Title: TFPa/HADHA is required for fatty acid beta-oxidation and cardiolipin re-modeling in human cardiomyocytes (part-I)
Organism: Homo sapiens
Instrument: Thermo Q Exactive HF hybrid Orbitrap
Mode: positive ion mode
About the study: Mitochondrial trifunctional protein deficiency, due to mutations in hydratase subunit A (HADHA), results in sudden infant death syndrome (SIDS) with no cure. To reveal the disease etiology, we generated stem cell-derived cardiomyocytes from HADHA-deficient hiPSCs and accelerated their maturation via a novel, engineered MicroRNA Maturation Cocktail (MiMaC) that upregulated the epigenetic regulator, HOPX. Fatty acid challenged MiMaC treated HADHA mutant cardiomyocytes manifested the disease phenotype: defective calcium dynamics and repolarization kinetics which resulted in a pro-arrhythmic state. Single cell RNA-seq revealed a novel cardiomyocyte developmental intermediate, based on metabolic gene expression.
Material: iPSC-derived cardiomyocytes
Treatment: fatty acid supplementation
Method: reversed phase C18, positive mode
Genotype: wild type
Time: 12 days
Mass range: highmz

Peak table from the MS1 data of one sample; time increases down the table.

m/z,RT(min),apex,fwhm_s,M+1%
1880.401,5.71,6.5e4,3,-
1760.738,5.71,5.7e4,4,-
1260.800,5.72,3.2e5,6,-
1575.191,5.72,2.6e5,4,-
1219.804,5.72,2.3e5,5,69
1632.228,5.72,1.8e5,5,97
1556.624,5.72,1.7e5,3,-
1446.129,5.72,1.4e5,4,96
1917.399,5.72,1.3e5,6,111
1884.885,5.72,1.2e5,5,64
1923.402,5.72,1.1e5,7,-
1922.895,5.72,1.1e5,5,-
1893.887,5.72,1.1e5,5,119
1614.226,5.72,1.0e5,2,77
1942.409,5.72,9.8e4,4,-
1878.874,5.72,8.8e4,3,96
1886.387,5.72,7.9e4,4,133
1903.871,5.73,1.9e5,3,63
1890.881,5.73,1.4e5,5,129
1929.402,5.73,1.3e5,5,128
1522.589,5.73,1.2e5,4,-
1925.892,5.73,1.1e5,5,74
1526.591,5.73,1.1e5,4,103
1871.896,5.73,7.3e4,5,-
1569.124,5.73,3.6e5,7,-
1523.604,5.73,1.9e5,4,-
1289.087,5.73,1.7e5,3,93
1907.376,5.73,1.6e5,4,-
1917.909,5.73,1.5e5,5,-
1897.381,5.73,1.2e5,4,118
1933.902,5.73,1.2e5,6,-
1875.888,5.73,6.1e4,5,90
1519.611,5.74,1.4e5,6,-
1893.389,5.74,1.3e5,6,-
1943.892,5.74,9.0e4,6,129
1941.902,5.74,6.8e4,3,-
1951.889,5.74,6.7e4,4,-
1782.735,5.74,5.0e4,5,-
1911.380,5.75,1.8e5,3,79
1911.885,5.75,1.6e5,6,89
